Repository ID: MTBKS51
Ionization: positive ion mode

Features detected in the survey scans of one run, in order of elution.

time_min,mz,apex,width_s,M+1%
10.76,154.988,3.9e1,7,-
10.80,151.948,3.5e1,9,-
10.80,111.980,3.2e1,11,-
10.82,149.953,6.4e1,23,-
10.82,354.279,6.1e1,10,-
10.82,184.982,3.5e1,7,-
10.83,154.987,3.6e1,25,-
10.88,158.002,8.9e1,13,-
10.91,151.951,3.4e1,6,-
10.94,115.964,3.3e1,14,-
10.95,182.968,4.9e1,4,-
10.95,102.012,3.0e1,3,-
11.02,115.961,3.4e1,4,-
11.07,184.985,3.6e1,5,-
11.10,151.948,4.4e1,16,-
11.12,184.979,4.2e1,11,-
11.14,101.069,3.1e1,23,-
11.20,128.951,5.2e1,32,-
11.23,151.951,3.6e1,4,-
11.25,153.950,3.2e1,23,-
11.25,130.964,5.6e1,14,-
11.27,141.957,5.2e1,11,-
11.31,184.983,3.3e1,3,-
11.32,186.956,7.1e1,13,-
11.40,141.960,4.9e1,3,-
11.40,366.317,3.2e1,5,-
11.44,154.985,3.3e1,6,-
11.47,130.966,5.4e1,10,-
11.47,186.961,6.6e1,6,-
11.47,101.068,3.0e1,16,-
11.49,115.964,3.5e1,41,-
11.50,184.983,4.9e1,11,-
11.56,151.950,4.2e1,20,-
11.57,186.955,6.1e1,15,-
11.58,104.504,3.1e1,33,-
11.58,111.981,3.0e1,9,-
11.58,158.001,9.1e1,72,-
11.59,101.067,3.3e1,2,-
11.60,153.947,3.2e1,9,-
11.61,154.983,4.1e1,6,-
